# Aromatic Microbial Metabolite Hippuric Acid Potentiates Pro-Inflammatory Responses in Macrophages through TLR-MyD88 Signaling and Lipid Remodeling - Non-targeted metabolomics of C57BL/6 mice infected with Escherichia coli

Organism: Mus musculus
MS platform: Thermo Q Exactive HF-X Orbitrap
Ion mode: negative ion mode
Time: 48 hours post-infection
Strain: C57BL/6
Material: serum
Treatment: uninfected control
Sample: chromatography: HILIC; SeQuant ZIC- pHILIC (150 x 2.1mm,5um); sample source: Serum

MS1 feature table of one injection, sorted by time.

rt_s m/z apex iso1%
507 159.0663 2.5e5 -
507 307.0844 2.4e5 -
507 179.0603 2.3e5 -
508 126.0031 4.8e6 -
508 239.1151 7.5e5 -
508 595.7722 5.0e5 31
508 201.1246 3.5e5 -
508 302.1360 2.8e5 -
509 233.1547 3.5e5 -
511 126.0114 1.4e6 -
511 303.1250 7.6e5 -
511 363.0745 5.5e5 -
512 271.0042 2.5e6 -
512 335.0954 1.2e6 -
512 124.0165 1.0e6 -
512 123.9954 9.8e5 -
512 206.0105 4.3e5 -
512 74.0247 3.6e5 -
512 179.0513 3.3e5 -
512 254.0162 2.4e5 -
513 123.0615 1.4e6 -
513 177.0405 3.1e5 -
513 306.1002 3.1e5 -
513 125.0131 2.8e5 -
513 299.0537 2.7e5 -
514 124.0178 1.5e6 -
514 123.9970 1.3e6 -
514 124.0017 1.1e6 -
515 124.0231 5.8e5 -
515 124.0279 4.2e5 -
515 501.0477 3.1e5 -
516 123.9964 2.1e6 -
516 124.0039 1.9e6 -
516 123.9999 1.5e6 -
516 250.0217 2.7e5 -
517 499.0520 1.9e6 -
517 624.0672 6.2e5 -
517 124.4104 5.7e5 -
517 123.6062 5.3e5 -
517 626.0624 2.9e5 -
517 135.0450 2.7e5 -
518 111.9472 3.1e6 -
518 80.9652 5.5e5 -
518 631.1405 4.1e5 -
518 749.0817 4.1e5 -
518 874.0970 4.0e5 -
518 302.1012 2.6e5 -
519 226.0486 1.0e6 -
519 81.9532 8.2e5 -
519 106.9808 7.1e5 -
519 78.9590 7.1e5 -
519 506.1254 6.1e5 -
519 152.9958 3.5e5 -
519 125.0007 3.4e5 -
519 76.0193 3.3e5 -
519 166.0511 3.2e5 -
521 256.0957 4.6e6 8
521 197.0221 3.0e6 -
521 124.0186 1.9e6 -
521 123.9954 1.7e6 -
521 316.1167 8.8e5 -
521 123.9821 7.2e5 -
521 76.0186 4.0e5 -
521 756.1554 3.1e5 -
521 179.0606 2.9e5 -
521 132.0383 2.3e5 -
522 219.1755 4.3e6 -
522 85.0295 4.2e6 5
522 328.1168 2.0e6 14
522 436.1592 1.7e6 18
522 117.0193 1.0e6 -
522 127.0062 6.4e5 -
522 225.0617 5.3e5 -
522 605.1750 4.4e5 -
522 181.0272 3.0e5 -
523 72.9931 3.2e6 -
523 125.0043 2.7e6 -
523 382.0483 6.1e5 -
523 432.1296 4.9e5 -
523 285.0166 4.7e5 -
524 492.1203 5.0e5 -
524 353.0958 4.6e5 -
524 153.0168 2.8e5 -
525 131.0349 3.5e6 -
525 112.0166 1.3e6 -
525 99.0087 1.2e6 -
525 307.1148 1.1e6 18
526 85.0295 4.3e6 -
526 125.0177 2.0e6 5
526 149.0454 2.0e6 -
526 114.0277 1.8e6 15
526 387.1653 9.3e5 -
526 107.0349 5.9e5 -
527 95.0138 2.6e6 -
527 91.0220 2.2e6 -
527 174.9566 2.1e6 -
527 125.0241 1.2e6 -
527 277.0588 7.4e5 -
527 228.0813 6.0e5 -
527 144.0382 5.4e5 -
527 120.0383 4.0e5 -
527 299.0984 3.0e5 -
527 385.1162 2.7e5 -
527 98.0069 2.5e5 -
528 191.0198 4.2e6 -
528 138.0196 2.8e6 -
528 310.1149 2.7e6 15
528 202.0721 5.7e5 -
528 97.0294 4.9e5 -
528 882.0158 2.6e5 -
528 801.9241 2.5e5 -
529 268.1039 6.0e5 -
529 267.0723 4.4e5 -
531 131.0590 2.8e5 -
531 325.1844 2.7e5 -
532 129.0193 4.4e6 -
532 92.0475 7.0e5 -
532 367.1186 3.4e5 -
532 382.1040 3.2e5 -
532 392.2014 3.0e5 -
533 93.0345 3.6e6 -
533 283.1137 2.4e6 8
533 108.0124 1.3e6 -
533 546.1731 1.3e6 -
533 309.1094 1.1e6 -
533 128.0352 1.1e6 -
533 112.0516 7.7e5 -
533 555.1546 5.5e5 -
533 261.1317 3.9e5 -
533 801.8320 3.3e5 -
533 367.0918 3.2e5 -
533 554.1587 3.2e5 -
533 307.0843 2.7e5 -
533 520.1571 2.6e5 -
533 242.9969 2.5e5 -
533 299.0876 2.4e5 -
534 283.0299 2.2e6 7
534 91.0220 2.0e6 -
534 383.1005 1.4e6 10
534 445.0829 1.4e6 15
534 76.9700 8.7e5 -
534 341.1501 8.5e5 -
534 261.0381 7.9e5 -
534 463.0937 4.9e5 -
534 282.0335 4.6e5 -
534 444.0866 4.1e5 -
534 118.9805 2.7e5 -
534 152.0441 2.4e5 -
535 288.0759 3.3e6 10
535 138.0196 2.7e6 -
535 108.0124 2.5e6 -
535 189.0881 1.1e6 -
535 266.0883 4.4e5 -
535 212.0654 4.0e5 -
535 236.0777 3.4e5 -
535 205.0525 2.9e5 -
536 361.0075 3.8e6 4
536 166.0179 3.3e6 -
536 360.0110 8.8e5 -
536 291.0488 7.6e5 -
536 187.1088 3.7e5 -
536 362.0070 2.9e5 -
536 371.0833 2.4e5 -
536 261.0639 2.4e5 -
536 549.0570 2.4e5 -
537 254.9817 4.9e6 -
537 172.9579 8.5e5 -
537 379.0691 6.4e5 14
537 78.9590 5.7e5 -
537 170.9969 5.7e5 -
537 397.0797 5.5e5 17
537 278.9814 5.4e5 -
537 438.9846 4.3e5 15
537 158.9520 3.8e5 -
537 281.9776 2.5e5 -
538 209.0303 2.1e6 6
538 194.9058 1.0e6 -
538 111.0087 9.9e5 -
538 146.0458 9.4e5 -
538 110.9852 6.5e5 -
538 103.9989 5.9e5 -
538 377.0022 3.1e5 -
538 297.9726 2.7e5 -
540 127.0512 2.9e6 -
540 84.0091 2.8e6 -
540 372.9708 2.8e5 -
540 390.9817 2.8e5 -
540 272.8834 2.5e5 -
540 276.0635 2.5e5 -
540 157.0506 2.4e5 -
540 468.0115 2.4e5 -
541 138.0196 3.2e6 -
541 217.0830 2.1e6 10
541 286.0029 1.4e6 11
541 710.8178 1.3e6 71
541 319.0271 1.2e6 -
541 101.0607 1.2e6 -
541 124.0402 1.2e6 8
541 473.5419 4.1e5 87
541 99.0451 3.1e5 -
541 292.0586 2.5e5 -
541 122.0247 2.4e5 -
542 96.9697 2.5e6 -
542 91.0221 2.4e6 -
542 454.1117 3.7e5 -
543 324.0937 8.9e5 15
543 145.0754 5.2e5 -
543 145.0551 3.2e5 -
543 306.0767 2.9e5 -
544 152.0596 1.2e6 -
544 356.1499 1.0e6 13
544 147.0426 8.3e5 -
544 175.0248 8.1e5 -
544 481.1645 3.7e5 28
544 340.0675 2.9e5 -
544 459.1702 2.7e5 -
545 84.0091 3.0e6 -
545 167.0437 9.8e5 -
545 493.1204 9.8e5 14
545 329.0871 5.2e5 -
546 93.0345 3.6e6 -
546 101.0720 1.0e6 -
546 125.0356 6.6e5 -
546 107.0250 4.7e5 -
546 279.2330 3.7e5 -
546 347.0508 3.4e5 -
546 109.0406 3.0e5 -
547 188.0565 4.1e6 6
547 151.0625 1.8e6 -
547 131.0460 4.3e5 -
547 327.0130 2.9e5 -
547 131.0008 2.8e5 -
549 174.9567 2.3e6 -
549 146.0585 1.6e6 -
549 263.0092 7.6e5 -
549 660.2938 4.1e5 73
549 145.5719 2.5e5 -
549 144.5544 2.4e5 -
550 93.0346 3.4e6 -
550 348.0349 5.4e5 12
550 231.0622 3.3e5 -
550 115.9206 3.0e5 -
550 336.0791 2.4e5 -
551 151.0625 2.7e6 -
551 314.0972 1.7e6 11
551 188.1041 8.9e5 8
551 107.0664 6.2e5 -
551 134.0491 4.2e5 -
551 151.0562 4.1e5 -
551 439.8594 2.7e5 -
552 101.0244 2.1e6 -
552 315.0812 8.9e5 13
552 129.0322 3.7e5 -
552 103.0530 3.2e5 -
552 145.0980 2.7e5 -
552 245.9711 2.4e5 -
552 337.0631 2.3e5 -
553 247.0936 1.3e6 9
553 336.8986 5.7e5 21
553 168.0278 4.4e5 -
553 240.0007 3.9e5 -
553 261.0728 2.9e5 -
553 245.0126 2.4e5 -
554 320.0111 3.9e5 -
554 155.0350 2.3e5 -
555 76.9700 9.1e5 -
555 167.0210 7.1e5 -
555 204.0513 3.7e5 -
555 227.0439 3.3e5 -
556 113.0356 5.9e5 -
556 228.0280 4.7e5 -
556 160.0614 4.5e5 -
556 114.0196 3.9e5 -
556 390.9816 2.4e5 -
558 116.9285 1.4e6 -
558 101.0607 1.2e6 -
558 896.9072 6.3e5 93
559 162.9567 3.7e6 -
559 222.9235 3.5e6 -
559 138.0196 3.0e6 -
559 87.0451 1.0e6 -
559 260.0235 9.7e5 -
559 193.0354 7.4e5 -
559 213.0283 4.5e5 -
560 159.0298 3.4e6 -
560 214.0487 2.7e6 -
560 96.9697 2.2e6 -
560 76.9701 9.5e5 -
560 204.9128 8.3e5 -
560 340.9031 6.8e5 21
560 292.0628 3.4e5 -
560 235.0103 2.7e5 -
560 273.0019 2.5e5 -
560 182.0588 2.5e5 -
560 244.0592 2.4e5 -
561 78.9591 4.6e6 -
561 180.9000 3.8e6 -
561 282.8903 1.5e6 -
561 171.1391 8.7e5 -
561 258.8774 5.9e5 -
561 184.9386 5.6e5 -
561 262.9258 3.9e5 -
561 159.9515 3.9e5 -
561 181.9001 3.6e5 -
561 374.8736 2.6e5 -
561 194.8793 2.6e5 -
561 360.8678 2.6e5 -
561 326.8973 2.5e5 -
561 300.9009 2.5e5 -
561 286.8950 2.4e5 -
562 101.0608 1.4e6 -
562 115.0400 1.0e6 -
562 166.9937 6.1e5 -
562 140.9414 3.4e5 -
562 392.8845 3.0e5 -
562 418.8807 2.5e5 28
563 147.0299 3.9e6 -
563 314.9069 1.3e6 -
563 238.9263 4.6e5 -
563 410.8949 3.8e5 -
564 194.9059 4.1e6 -
564 296.8962 1.4e6 -
564 332.9174 1.3e6 14
564 130.0509 1.1e6 -
564 254.9401 8.6e5 -
564 261.0381 8.3e5 9
564 237.9290 7.0e5 22
564 242.0437 4.9e5 -
564 218.9189 3.1e5 -
564 160.9489 2.9e5 -
564 241.0120 2.7e5 -
564 296.0380 2.4e5 -
565 74.0247 1.9e6 -
565 87.0451 1.1e6 -
565 137.0406 9.3e5 -
565 186.0173 6.7e5 -
565 170.9969 5.6e5 -
565 423.0914 2.5e5 -
567 225.0994 2.2e6 10
567 157.1234 1.9e6 -
567 116.9285 1.5e6 -
567 115.0400 1.5e6 -
567 89.0244 1.3e6 -
567 283.1049 8.3e5 12
567 259.0130 4.4e5 -
567 258.9918 3.0e5 -
568 161.0455 4.5e6 6
568 136.0435 2.2e6 -
568 76.9700 9.2e5 -
568 131.0349 8.9e5 -
568 273.0383 8.5e5 9
568 285.9864 5.6e5 -
568 284.0986 2.5e5 -
568 232.9247 2.3e5 -
569 74.0247 2.7e6 -
569 108.0424 1.4e6 -
569 278.0006 1.2e6 -
569 300.0490 8.9e5 10
569 382.1007 8.6e5 18
569 176.0564 8.0e5 -
569 115.9207 4.9e5 -
569 327.1378 3.2e5 -
570 219.1755 3.7e6 -
570 91.0221 2.4e6 -
570 408.9234 1.9e6 41
570 142.0509 1.4e6 6
570 326.9371 4.2e5 -
570 829.8467 3.5e5 91
570 100.0404 3.2e5 -
570 90.9858 3.1e5 -
570 292.9926 2.7e5 -
570 132.0332 2.5e5 -
570 254.0341 2.4e5 -
571 545.5673 3.1e6 80
571 88.0404 2.8e6 4
571 173.0090 2.0e6 -
571 409.1741 1.4e6 -
571 87.0451 1.1e6 6
571 305.9956 3.6e5 -
572 117.0193 4.9e6 -
572 136.0436 4.6e6 -
572 133.0272 3.9e6 3
572 248.9839 2.1e6 3
572 326.9612 1.4e6 -
572 212.9627 5.8e5 -
572 115.0036 4.8e5 -
572 92.0475 3.6e5 -
572 344.9716 2.8e5 -
573 138.0196 3.0e6 -
573 96.9697 2.1e6 -
573 103.0037 1.2e6 -
573 270.9319 9.2e5 9
573 304.0441 8.7e5 -
573 334.9471 3.1e5 -
574 116.9286 1.3e6 -
574 343.0202 9.5e5 -
574 132.0283 8.0e5 -
574 194.0129 4.0e5 -
574 167.0211 3.5e5 -
576 768.3318 1.4e6 84
